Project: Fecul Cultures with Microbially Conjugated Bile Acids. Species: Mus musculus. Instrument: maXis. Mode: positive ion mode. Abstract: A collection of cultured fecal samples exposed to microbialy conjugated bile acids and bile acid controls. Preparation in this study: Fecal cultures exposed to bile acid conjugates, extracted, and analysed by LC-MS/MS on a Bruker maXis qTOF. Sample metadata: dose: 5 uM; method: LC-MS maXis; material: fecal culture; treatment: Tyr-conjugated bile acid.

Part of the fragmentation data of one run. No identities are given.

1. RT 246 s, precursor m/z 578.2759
mz:
87.056,136.075,182.077,229.093,229.155,233.127,244.132,261.116,279.132,280.133,340.120,341.103,357.151,358.134,375.169,442.196,443.161,487.192,504.222,506.243,539.261,540.248
Relative intensity:
2.78,5.73,3.57,3.75,4.44,6.22,4.38,2.97,100.00,12.27,3.36,2.66,11.47,4.48,2.88,4.46,2.28,6.62,8.83,2.92,6.41,2.67

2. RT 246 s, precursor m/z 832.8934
mz:
212.101,229.152,230.155,244.130,245.133,292.126,341.181,343.193,358.194,422.236,440.247,441.250,442.239,534.208,562.221,579.239,580.245,647.302,755.388,756.399,830.409,832.896
Relative intensity:
11.88,98.19,13.72,3.70,3.43,4.35,8.22,3.93,4.88,4.14,100.00,31.32,3.52,3.78,5.71,18.60,6.27,3.81,12.09,4.43,3.34,8.07

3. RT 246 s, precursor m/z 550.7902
mz:
101.060,120.077,136.075,151.071,173.124,185.098,213.084,226.145,229.151,230.112,231.098,231.113,235.144,245.129,261.120,263.132,328.124,337.105,337.224,365.213,399.205,493.263
Relative intensity:
8.00,7.09,12.42,6.99,12.05,9.11,11.22,10.49,9.11,100.00,7.64,10.86,28.71,9.29,7.54,13.53,6.99,9.38,23.55,40.48,9.75,7.45

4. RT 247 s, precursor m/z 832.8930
mz:
184.106,212.100,229.153,230.156,292.124,341.180,343.193,344.199,393.175,423.222,440.249,441.251,442.252,508.204,527.239,553.335,579.238,580.254,647.299,755.388,756.400,832.894
Relative intensity:
1.90,9.63,100.00,8.44,2.53,2.64,6.29,2.02,2.53,2.48,95.17,20.61,3.12,2.54,2.01,4.27,17.09,4.53,2.94,5.46,3.10,2.78

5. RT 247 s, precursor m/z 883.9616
mz:
136.074,173.092,201.122,229.153,230.157,244.128,245.131,263.129,300.192,301.194,343.207,392.202,418.221,440.247,441.247,463.258,464.256,579.243,680.276,709.378,880.459,883.967
Relative intensity:
7.01,4.45,29.57,23.96,9.39,100.00,13.56,5.95,24.90,8.50,5.11,4.95,5.17,18.01,5.34,11.40,11.45,4.89,4.45,5.06,5.06,18.62

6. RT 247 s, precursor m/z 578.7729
mz:
101.070,120.075,136.074,185.090,185.162,186.165,213.157,214.160,229.089,229.152,230.155,233.127,263.136,270.182,279.132,280.134,357.153,358.126,359.122,504.216,505.203,576.849
Relative intensity:
4.43,3.78,13.24,6.03,30.22,10.07,11.26,3.95,5.07,71.19,4.81,7.41,10.75,4.36,100.00,24.12,5.23,4.46,3.92,5.39,6.87,6.45

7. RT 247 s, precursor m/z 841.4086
mz:
143.116,212.102,213.107,213.166,227.100,229.154,230.156,244.132,264.133,292.123,341.185,365.169,376.220,440.248,441.252,491.172,562.224,563.230,579.239,580.246,755.388,833.413
Relative intensity:
3.67,8.94,4.78,5.48,4.08,95.75,14.31,12.84,4.17,6.68,4.78,4.25,4.28,100.00,21.91,3.99,4.14,4.66,16.16,7.62,7.51,6.04

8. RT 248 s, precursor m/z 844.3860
mz:
212.101,229.152,230.111,230.157,244.127,292.128,293.130,341.177,343.197,393.172,440.249,441.253,442.247,553.341,579.235,580.245,755.398,756.403,832.880,833.395,833.430,844.379
Relative intensity:
19.06,100.00,5.98,10.26,8.89,13.75,5.92,7.32,10.43,9.23,94.38,32.57,7.11,5.81,21.62,7.15,6.19,5.92,6.40,7.21,5.98,8.31

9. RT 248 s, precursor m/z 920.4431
mz:
229.154,230.160,269.118,287.134,440.249,441.253,450.200,533.235,551.242,640.365,641.369,643.380,666.273,719.285,720.310,737.311,738.309,739.312,755.390,787.378,912.922,918.468
Relative intensity:
99.27,20.96,8.86,6.90,82.47,32.42,8.69,8.53,20.23,68.46,10.80,6.99,14.47,9.42,9.67,35.74,35.01,9.18,9.42,15.67,11.05,100.00

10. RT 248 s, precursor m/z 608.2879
mz:
86.095,120.082,136.073,167.079,203.103,212.100,213.103,219.147,229.152,244.126,263.135,269.127,297.152,338.194,379.202,428.208,440.251,451.174,496.275,516.204,529.284,579.247
Relative intensity:
6.15,13.46,9.39,6.54,8.23,26.32,12.08,6.08,100.00,14.61,19.15,7.92,6.30,6.54,6.23,10.31,16.47,6.08,6.46,6.85,6.08,6.30

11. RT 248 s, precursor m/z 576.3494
mz:
127.086,136.074,173.087,185.162,186.166,187.106,213.157,214.163,229.153,230.155,231.154,243.106,247.103,270.179,279.132,280.132,353.226,357.144,358.131,505.221,539.263,540.253
Relative intensity:
3.51,3.56,3.31,63.28,12.32,6.60,36.43,3.56,100.00,13.10,4.31,3.26,4.31,7.35,56.98,5.00,3.12,3.01,3.92,6.71,2.96,3.73

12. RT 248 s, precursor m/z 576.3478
mz:
86.095,116.067,120.078,136.075,185.163,186.166,187.106,213.157,214.159,229.152,230.102,230.158,231.154,233.126,247.104,270.177,279.132,280.135,358.142,470.769,505.200,576.350
Relative intensity:
4.05,2.70,2.92,3.34,71.58,11.86,5.02,33.79,6.29,100.00,2.72,11.56,3.19,3.56,2.36,9.94,34.81,4.24,2.89,2.24,3.06,3.69

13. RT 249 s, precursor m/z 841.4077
mz:
212.097,229.152,230.155,244.136,264.134,292.127,314.152,339.203,341.181,440.248,441.250,442.242,473.161,491.177,508.198,553.331,579.240,580.233,755.390,756.386,832.892,833.393
Relative intensity:
8.28,100.00,16.93,4.91,5.47,4.22,2.65,5.68,5.65,86.82,13.56,3.40,2.60,3.71,5.23,4.35,17.86,3.77,4.03,4.14,2.55,4.49

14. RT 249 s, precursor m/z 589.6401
mz:
120.075,147.072,173.129,195.116,201.120,202.123,217.129,227.096,229.150,235.138,244.126,245.132,255.170,261.121,263.136,279.130,286.132,300.191,301.190,399.232,531.280,587.352
Relative intensity:
9.80,11.59,28.59,8.68,58.20,13.15,21.70,8.37,13.95,11.04,100.00,32.74,16.05,7.69,28.52,17.80,10.17,48.12,11.53,13.95,7.69,8.80

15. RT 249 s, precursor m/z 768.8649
mz:
157.095,171.145,199.147,229.150,230.154,231.165,244.129,262.132,314.152,323.168,343.194,380.146,409.168,430.222,440.249,441.244,451.174,527.264,601.298,629.279,669.813,734.324
Relative intensity:
14.70,12.94,10.03,100.00,20.31,11.48,14.32,11.67,7.76,13.94,9.53,9.78,10.98,10.91,34.13,7.95,26.37,12.05,7.51,7.76,7.76,12.43

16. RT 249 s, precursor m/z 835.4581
mz:
212.100,229.152,230.156,339.205,343.197,358.194,359.195,423.218,440.248,441.253,442.252,534.246,553.329,562.216,579.240,580.233,640.361,755.387,759.390,832.380,833.389,835.462
Relative intensity:
18.04,100.00,13.88,4.21,8.42,13.56,5.00,4.19,99.27,24.06,5.59,3.09,3.86,3.34,17.50,3.63,4.67,6.33,3.91,3.96,5.18,4.53

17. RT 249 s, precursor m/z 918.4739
mz:
87.100,203.097,227.099,229.154,230.158,244.130,263.138,292.127,313.146,318.161,323.175,351.201,393.171,440.244,441.250,507.256,509.272,527.267,640.369,641.359,642.352,918.484
Relative intensity:
9.41,8.04,13.59,58.30,9.41,21.22,11.29,8.98,9.20,8.67,9.30,8.04,9.72,24.24,11.91,8.04,10.14,10.55,100.00,48.17,9.30,25.71

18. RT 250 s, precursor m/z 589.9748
mz:
120.077,129.102,130.047,136.072,147.076,166.082,173.124,201.119,217.133,227.106,235.143,244.126,245.128,246.130,253.096,254.140,263.138,286.137,300.185,301.191,471.227,502.271
Relative intensity:
9.23,5.38,5.84,15.65,8.69,5.69,32.32,100.00,26.22,5.61,11.07,85.30,32.79,7.38,5.50,5.73,11.38,6.00,42.63,13.99,5.54,6.92

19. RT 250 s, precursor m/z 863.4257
mz:
147.069,169.093,173.131,187.107,229.150,230.113,263.130,295.135,300.192,323.164,393.190,394.207,440.264,542.253,548.273,640.365,641.385,728.388,780.028,787.437,831.387,863.423
Relative intensity:
4.01,5.59,4.54,7.12,5.49,9.29,6.65,4.06,6.76,4.59,4.64,4.38,5.28,4.28,10.55,5.96,4.96,5.80,4.54,4.33,4.06,100.00

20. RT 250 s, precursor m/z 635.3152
mz:
86.097,136.070,182.076,213.120,228.132,229.150,233.126,233.159,234.167,243.107,244.125,263.137,279.132,279.205,280.136,359.202,470.246,539.256,590.297,600.268,617.299,633.366
Relative intensity:
2.45,2.98,2.74,3.74,7.64,12.35,7.38,2.43,2.40,3.90,3.19,4.24,100.00,2.47,20.54,3.95,2.59,4.95,3.16,2.43,5.12,2.40

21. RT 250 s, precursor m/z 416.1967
mz:
86.093,98.054,102.053,115.088,120.079,132.098,136.074,137.080,195.094,197.127,199.106,227.100,233.126,243.134,244.131,251.113,261.119,272.131,283.142,284.141,311.134,312.140
Relative intensity:
8.59,5.07,15.42,4.73,25.68,24.34,100.00,9.94,5.27,19.60,10.96,20.48,15.15,8.65,6.70,5.00,14.14,4.87,70.85,9.40,63.23,7.78

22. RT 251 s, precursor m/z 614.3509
mz:
127.085,136.074,155.078,169.130,197.130,199.178,215.137,216.137,226.153,227.175,229.151,254.148,255.135,258.105,268.158,272.157,273.156,310.208,385.239,386.242,421.164,581.358
Relative intensity:
5.02,4.57,19.93,8.26,6.07,12.29,100.00,15.43,4.74,7.52,5.51,5.74,4.41,4.69,6.52,69.24,9.44,5.89,8.39,5.87,5.76,12.77

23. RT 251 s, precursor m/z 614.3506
mz:
86.094,127.086,136.072,155.081,156.081,197.129,199.178,215.137,216.138,226.152,227.172,254.151,263.135,272.158,273.162,292.124,385.242,386.250,421.171,581.366,582.368,591.346
Relative intensity:
6.84,4.95,4.32,15.93,4.02,4.46,13.06,100.00,14.66,5.12,14.07,3.92,4.36,60.64,7.16,7.18,10.91,4.19,12.67,17.53,6.92,3.97

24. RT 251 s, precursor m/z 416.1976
mz:
86.097,102.052,120.081,132.100,133.100,136.074,137.076,179.083,197.124,199.103,223.150,227.099,233.127,234.128,243.129,261.121,283.140,284.143,311.137,312.139,390.159,408.193
Relative intensity:
11.17,10.50,18.87,29.22,5.53,99.85,13.76,4.19,19.86,14.32,4.34,28.17,19.91,5.01,17.27,18.77,100.00,16.03,68.46,9.83,6.51,9.77

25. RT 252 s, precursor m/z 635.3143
mz:
86.094,136.071,216.091,228.137,229.149,230.152,233.120,243.109,244.127,247.110,279.130,280.137,281.143,357.148,358.137,389.211,436.179,505.196,539.246,540.266,617.302,618.278
Relative intensity:
3.48,2.70,2.08,4.72,11.10,2.14,3.30,2.68,2.18,2.58,100.00,21.48,2.06,3.65,3.73,2.55,2.04,2.74,8.20,2.10,3.19,4.39

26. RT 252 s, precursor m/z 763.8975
mz:
197.127,205.111,229.151,230.114,244.127,245.128,246.132,263.141,292.116,323.173,360.194,365.221,392.188,410.200,479.261,507.249,511.282,594.325,609.338,646.823,656.320,657.315
Relative intensity:
4.77,4.98,8.02,8.36,100.00,19.92,10.30,4.68,5.40,5.62,5.62,4.77,5.62,3.84,4.22,7.93,6.76,5.02,8.53,5.19,13.09,4.47

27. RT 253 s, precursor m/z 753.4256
mz:
169.131,197.126,229.153,230.111,230.153,240.095,258.107,259.111,437.198,438.204,454.227,530.293,550.288,567.312,568.311,607.298,624.872,625.372,686.395,744.413,744.916,753.425
Relative intensity:
11.49,7.72,76.27,21.28,9.43,9.78,70.36,7.03,28.98,7.97,19.19,10.13,16.63,30.49,8.67,7.88,24.57,14.95,7.20,10.08,10.31,100.00

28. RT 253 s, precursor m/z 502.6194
mz:
129.064,132.099,136.078,169.131,185.163,195.077,197.123,212.101,213.085,217.134,229.151,230.110,230.155,240.094,241.078,258.108,310.216,338.131,409.202,436.207,437.205,454.232
Relative intensity:
5.46,6.96,5.61,32.13,4.94,12.68,16.94,15.23,11.33,6.55,100.00,30.66,7.23,24.12,9.72,9.05,6.34,7.07,5.61,5.35,10.76,8.16

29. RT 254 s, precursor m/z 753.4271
mz:
169.132,197.127,229.152,230.112,230.155,240.097,258.106,310.210,409.208,437.202,454.227,550.285,567.311,624.332,624.874,625.375,625.874,686.396,744.417,744.920,745.420,753.423
Relative intensity:
4.61,4.13,35.18,9.38,4.48,3.90,28.96,4.34,4.75,15.71,7.34,6.40,13.18,5.81,34.69,24.13,9.41,4.40,21.25,18.75,9.50,100.00

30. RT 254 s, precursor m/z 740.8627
mz:
166.083,185.091,217.132,226.152,233.093,245.126,261.088,263.137,264.139,326.169,340.131,374.169,392.180,393.181,477.214,487.201,505.208,588.301,610.822,611.320,714.383,740.868
Relative intensity:
3.25,3.55,8.10,1.49,10.10,8.38,8.98,100.00,14.21,1.20,2.34,4.31,5.59,1.50,1.24,1.20,2.65,2.34,4.04,3.69,3.38,2.07

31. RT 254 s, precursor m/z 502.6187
mz:
136.072,167.079,169.132,183.147,195.075,197.127,212.102,213.086,217.134,229.152,230.110,230.157,240.096,241.078,258.107,338.133,355.157,367.231,409.204,436.204,437.216,454.222
Relative intensity:
5.26,9.36,34.28,5.60,6.94,29.93,14.40,16.58,4.95,100.00,29.03,8.29,18.26,10.18,17.43,9.94,7.80,6.57,7.40,5.57,6.02,7.50

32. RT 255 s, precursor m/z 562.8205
mz:
110.074,118.084,171.148,183.114,199.105,199.141,209.088,215.144,227.101,229.114,245.113,246.113,263.150,298.211,326.168,340.209,342.187,344.177,345.184,355.168,455.258,473.298
Relative intensity:
9.02,14.84,25.54,9.97,30.96,75.34,7.58,8.06,45.09,22.83,100.00,12.29,9.02,12.45,19.71,7.98,9.42,38.70,11.10,8.30,21.31,8.30

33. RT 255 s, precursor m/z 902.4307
mz:
169.093,217.131,227.099,244.124,245.127,296.158,316.159,318.176,344.179,345.183,358.193,359.199,382.172,415.226,471.217,491.246,527.286,534.311,562.302,588.303,589.297,659.337
Relative intensity:
4.86,7.59,15.06,6.06,10.23,6.12,10.63,14.43,100.00,15.33,22.05,4.57,10.50,6.38,4.33,7.32,5.18,7.24,19.02,67.38,18.57,22.74

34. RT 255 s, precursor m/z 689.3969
mz:
185.163,199.104,209.090,227.099,229.152,230.155,280.165,281.167,308.159,326.169,376.222,393.246,394.253,421.245,422.243,439.252,440.260,478.264,496.276,530.292,686.396,689.398
Relative intensity:
4.31,8.28,5.19,7.26,100.00,9.87,20.39,3.94,10.68,12.55,4.24,20.78,3.58,14.01,4.29,11.91,5.00,15.16,8.76,5.14,5.34,21.75

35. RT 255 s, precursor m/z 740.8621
mz:
166.085,185.088,209.095,215.085,217.130,229.155,233.092,243.077,245.126,246.123,261.088,263.136,264.139,326.170,374.166,392.182,588.300,610.817,611.320,714.384,715.380,740.853
Relative intensity:
2.61,5.05,1.74,1.66,7.87,2.61,9.81,2.44,10.90,1.78,6.57,100.00,14.42,2.13,3.19,7.44,3.33,4.88,1.87,6.34,1.73,3.28

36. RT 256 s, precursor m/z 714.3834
mz:
118.084,120.079,129.101,171.145,175.107,199.144,205.062,230.111,247.113,322.142,323.145,342.181,421.207,455.271,474.205,583.325,584.329,647.305,648.308,649.311,653.407,654.403
Relative intensity:
10.11,11.72,10.28,15.76,53.12,37.11,19.48,17.40,12.41,88.82,9.09,10.94,12.99,12.30,12.95,32.32,16.03,100.00,40.84,14.28,12.13,10.73

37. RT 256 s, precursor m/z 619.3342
mz:
88.102,120.079,136.077,141.099,159.089,169.095,204.132,217.128,219.147,220.147,229.154,245.128,247.142,248.145,316.156,318.179,319.188,326.172,460.747,471.218,496.260,579.290
Relative intensity:
3.87,22.89,4.00,4.44,6.59,11.11,11.11,14.59,100.00,11.73,5.23,10.15,84.86,18.54,4.26,23.11,8.17,6.11,5.62,5.36,5.40,5.23

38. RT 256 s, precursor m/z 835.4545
mz:
136.074,181.095,197.128,221.093,229.153,242.146,243.139,258.111,264.136,275.100,292.126,293.127,334.171,373.243,392.199,421.169,463.214,591.284,704.361,705.357,730.378,835.457
Relative intensity:
40.92,34.50,31.03,31.52,100.00,13.55,16.80,19.63,14.51,25.51,79.59,16.44,19.21,16.72,20.59,56.79,14.31,20.87,32.54,17.63,13.68,40.01

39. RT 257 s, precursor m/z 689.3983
mz:
185.167,197.128,199.106,209.089,227.101,229.153,230.156,231.158,280.164,308.158,309.161,326.170,327.171,393.248,394.251,421.243,439.253,478.266,496.277,530.296,686.393,689.392
Relative intensity:
4.63,3.55,3.58,3.47,7.55,100.00,14.26,2.87,9.59,8.02,4.54,12.16,3.71,15.98,4.55,12.84,7.93,13.59,7.64,5.82,5.96,13.82

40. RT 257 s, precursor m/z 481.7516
mz:
120.080,121.083,143.115,169.098,171.111,199.107,217.132,219.146,223.106,224.108,227.102,228.106,244.127,245.127,268.165,298.176,326.169,327.173,425.239,471.224,472.229,473.240
Relative intensity:
100.00,6.79,8.36,5.38,7.48,12.61,20.74,4.35,45.85,6.08,45.95,5.18,3.90,20.76,8.29,6.14,34.50,7.20,5.61,18.18,3.59,4.75

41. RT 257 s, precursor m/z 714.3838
mz:
129.103,171.148,175.106,199.142,205.060,229.154,230.114,247.110,258.143,304.130,322.139,323.146,421.211,422.216,455.266,473.209,530.232,583.319,584.322,647.307,648.305,653.406
Relative intensity:
16.14,22.20,65.53,37.23,9.80,11.51,15.33,14.26,8.39,8.86,66.46,10.16,20.76,10.74,10.10,14.79,8.36,54.15,19.90,100.00,40.16,17.04

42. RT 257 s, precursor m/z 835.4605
mz:
136.076,229.153,230.158,292.127,421.170,422.176,440.250,491.186,530.296,562.209,617.294,624.878,625.380,686.403,689.392,689.901,704.362,705.362,730.382,787.401,788.400,835.457
Relative intensity:
4.59,48.83,7.14,28.96,42.46,10.38,5.44,3.53,3.46,7.24,12.48,4.36,3.52,6.17,3.92,4.52,7.44,3.45,14.50,4.64,3.73,100.00

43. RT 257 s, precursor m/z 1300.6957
mz:
201.116,263.139,274.093,300.182,301.193,397.240,594.324,595.321,609.340,610.361,836.470,838.471,845.977,862.441,913.469,962.496,1002.507,1050.566,1075.985,1243.801,1298.591,1300.689
Relative intensity:
3.20,3.58,4.17,3.96,3.36,3.36,34.94,4.44,3.63,3.74,3.20,6.67,3.47,3.79,4.06,3.14,3.52,3.96,4.71,4.61,6.29,100.00

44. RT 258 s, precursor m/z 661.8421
mz:
86.098,136.075,148.059,173.126,201.121,229.155,230.111,231.115,235.138,245.116,255.168,263.129,300.189,301.192,365.214,397.244,435.262,463.261,562.281,594.316,609.339,610.367
Relative intensity:
6.49,8.02,6.97,25.71,69.14,14.82,100.00,23.40,7.10,6.27,6.97,8.11,51.76,8.28,8.11,5.14,12.72,16.21,5.40,10.98,7.06,5.32

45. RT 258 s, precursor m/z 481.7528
mz:
120.079,121.082,143.117,171.111,199.107,217.132,219.147,223.106,224.108,227.101,228.105,245.127,268.164,298.172,316.166,326.168,327.173,374.172,415.230,443.232,471.223,473.236
Relative intensity:
100.00,7.04,15.39,12.85,11.83,22.51,4.88,56.49,8.27,52.20,6.37,28.22,10.06,7.46,5.90,46.58,6.43,4.95,7.24,4.90,22.31,5.34

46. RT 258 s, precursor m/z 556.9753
mz:
136.073,137.079,155.082,169.130,181.093,197.127,227.101,229.151,230.157,258.105,264.129,275.099,292.126,293.128,310.212,326.167,376.217,421.167,422.175,467.262,518.221,519.213
Relative intensity:
33.11,5.60,2.67,10.72,15.50,7.53,3.44,100.00,14.94,4.65,3.48,7.71,33.01,6.78,2.72,3.99,3.09,20.03,10.17,3.90,5.74,2.81

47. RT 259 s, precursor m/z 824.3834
mz:
212.102,213.104,229.153,230.155,244.127,245.124,288.118,360.191,361.193,419.192,440.247,441.254,473.163,491.175,492.185,534.210,562.214,563.220,564.219,647.294,755.388,822.432
Relative intensity:
8.54,8.94,100.00,14.70,7.48,8.54,15.98,20.41,10.22,9.03,62.65,28.74,17.93,70.41,18.81,20.98,94.38,34.89,11.11,11.99,8.94,10.71

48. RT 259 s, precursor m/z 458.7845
mz:
110.071,120.081,136.072,138.063,151.087,183.147,184.150,200.140,211.141,223.150,229.152,230.155,251.145,261.131,279.138,347.178,348.165,365.190,366.192,393.220,413.230,450.284
Relative intensity:
15.11,1.98,2.24,2.38,2.09,4.75,2.81,3.02,2.24,3.93,100.00,16.38,7.32,2.62,2.87,4.94,4.50,36.11,11.44,1.96,2.03,4.58

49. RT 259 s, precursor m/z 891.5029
mz:
229.152,230.112,244.134,247.140,289.116,295.181,361.189,383.228,384.243,390.227,399.200,476.257,507.258,508.293,519.304,627.357,628.359,647.349,690.388,843.453,889.487,891.494
Relative intensity:
18.58,5.53,7.53,5.33,5.13,5.13,8.99,29.88,7.26,6.99,4.86,5.53,6.52,5.93,4.79,32.35,7.99,8.39,6.12,5.19,100.00,36.35

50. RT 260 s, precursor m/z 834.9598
mz:
136.073,229.153,230.156,292.127,293.129,421.171,422.174,440.248,530.299,562.214,617.293,618.293,624.878,625.376,686.397,689.400,689.899,721.383,730.376,731.376,787.395,834.959
Relative intensity:
3.76,22.89,3.75,14.47,2.86,23.78,5.72,2.29,4.30,2.38,4.64,2.01,7.45,4.47,5.21,5.25,2.94,2.05,9.92,4.35,3.94,100.00

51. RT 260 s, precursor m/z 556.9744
mz:
120.079,136.074,137.078,155.077,169.134,181.095,183.146,197.124,229.153,230.153,258.073,258.101,264.136,275.101,280.164,292.127,293.133,310.211,410.255,421.171,422.175,518.220
Relative intensity:
3.52,45.56,9.56,3.73,12.12,25.46,4.62,7.50,100.00,19.45,3.64,4.31,7.27,4.10,4.29,39.14,6.12,5.98,3.39,20.34,4.52,6.43

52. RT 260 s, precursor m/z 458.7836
mz:
93.042,110.069,115.082,139.066,183.146,200.136,223.157,229.152,230.156,233.140,251.149,262.135,337.199,347.179,348.174,365.191,366.196,367.195,374.216,392.229,393.247,450.278
Relative intensity:
2.23,15.86,2.06,1.85,5.65,3.34,3.86,100.00,10.06,2.17,8.43,2.01,2.77,10.44,5.12,42.14,7.06,2.77,4.01,2.69,2.22,3.86

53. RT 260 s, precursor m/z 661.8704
mz:
86.096,130.050,148.058,173.127,201.119,227.102,229.151,230.113,231.097,242.146,245.111,246.113,267.146,296.196,298.173,300.185,369.244,397.234,455.262,496.308,497.315,583.319
Relative intensity:
4.80,3.58,3.67,3.13,3.20,3.27,3.81,6.28,3.69,5.20,100.00,7.97,3.09,3.20,5.25,4.98,3.29,4.35,3.02,10.92,4.73,10.45

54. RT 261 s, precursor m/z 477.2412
mz:
120.079,141.095,146.099,217.131,227.103,245.111,246.114,251.148,267.147,268.156,295.144,296.145,316.160,318.178,369.199,392.193,394.209,395.214,397.197,415.226,465.246,466.254
Relative intensity:
32.96,3.05,3.86,15.66,4.59,100.00,14.94,2.91,19.76,5.31,27.12,8.82,3.28,6.43,4.79,5.49,11.41,3.75,2.40,3.10,6.29,2.61

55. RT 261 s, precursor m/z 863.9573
mz:
147.074,201.125,227.102,244.127,245.131,246.133,300.187,301.190,357.209,409.194,435.260,463.255,464.268,507.278,641.350,655.337,656.325,657.321,658.338,707.381,708.378,863.968
Relative intensity:
2.77,2.48,1.43,100.00,12.83,2.46,10.80,1.65,3.20,1.23,2.33,8.20,2.72,1.29,1.80,2.62,14.97,2.58,1.84,6.20,4.08,1.26

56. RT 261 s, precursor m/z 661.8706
mz:
136.073,201.119,227.105,229.156,230.113,231.095,245.111,246.116,247.116,263.138,264.132,267.146,295.141,298.180,300.191,344.178,455.261,463.265,496.307,497.302,583.315,584.313
Relative intensity:
8.92,10.71,6.04,6.39,4.95,5.84,100.00,14.38,7.64,7.13,5.30,3.97,3.93,3.90,9.31,7.60,5.61,5.65,11.10,3.90,7.36,4.68

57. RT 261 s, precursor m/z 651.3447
mz:
120.079,173.128,201.121,223.110,229.152,230.110,231.096,232.097,233.123,244.127,245.126,282.109,300.191,301.190,326.169,337.223,365.214,399.211,435.261,463.251,595.305,609.336
Relative intensity:
3.62,6.05,14.14,3.59,8.22,18.58,100.00,4.69,3.78,7.84,5.51,5.16,29.10,5.07,3.87,6.49,9.45,3.84,4.53,6.20,5.70,6.33

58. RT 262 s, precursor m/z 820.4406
mz:
136.073,171.076,200.142,205.125,207.121,212.115,244.127,245.124,295.156,310.210,318.214,357.210,357.226,360.192,376.223,605.368,620.348,621.344,656.324,657.329,713.306,778.425
Relative intensity:
4.44,4.97,4.17,3.53,4.12,3.69,100.00,8.12,3.53,5.02,4.01,5.40,6.47,3.96,4.28,3.69,5.51,10.64,20.74,11.92,3.85,4.22

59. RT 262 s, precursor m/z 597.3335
mz:
120.084,136.076,169.134,201.118,215.134,229.154,230.111,230.156,231.167,235.146,240.174,249.156,258.107,265.114,277.155,287.089,302.152,310.211,355.159,405.212,437.196,449.172
Relative intensity:
7.80,18.92,13.20,9.88,8.22,100.00,8.30,15.10,20.67,7.55,11.21,20.25,8.47,10.04,15.77,8.38,8.30,8.47,7.71,10.71,10.38,7.97

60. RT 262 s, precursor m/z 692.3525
mz:
120.079,129.098,139.079,143.120,155.029,200.140,215.134,227.096,229.152,230.162,239.089,244.173,267.146,269.086,276.174,279.131,280.129,317.167,413.234,530.258,539.260,665.323
Relative intensity:
5.62,5.23,5.85,6.79,6.32,6.24,9.91,9.44,24.02,5.93,5.07,7.88,4.99,5.62,5.15,100.00,5.38,4.76,5.30,5.54,11.31,7.49

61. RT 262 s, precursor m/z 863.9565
mz:
147.074,201.126,244.126,245.130,246.135,300.188,301.189,357.211,435.260,463.250,464.257,609.342,656.322,657.325,658.325,707.373,708.376,863.956
Relative intensity:
1.88,1.23,100.00,11.85,2.20,6.51,1.14,4.51,1.04,6.84,2.69,1.15,14.00,3.65,1.23,6.82,2.59,1.52

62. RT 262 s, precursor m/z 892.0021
mz:
229.151,230.151,244.132,258.103,277.153,383.230,384.223,405.208,407.216,530.302,534.258,535.259,627.352,628.364,686.390,730.372,753.923,843.457,882.524,889.483,890.483,892.006
Relative intensity:
36.91,9.08,8.45,16.74,8.66,18.43,7.18,12.30,6.28,16.26,37.16,21.59,7.92,7.76,10.03,8.29,9.72,22.66,7.97,54.15,16.53,100.00

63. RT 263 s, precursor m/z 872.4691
mz:
147.073,187.101,201.121,216.096,244.126,245.129,255.168,300.189,301.192,323.173,357.210,358.209,391.224,435.264,463.247,464.259,559.263,656.326,657.336,707.368,708.375,863.952
Relative intensity:
3.16,2.23,5.37,3.35,100.00,17.57,1.74,20.35,2.02,1.74,11.72,2.31,1.97,2.48,9.92,2.99,1.85,11.66,3.55,5.80,2.61,2.06
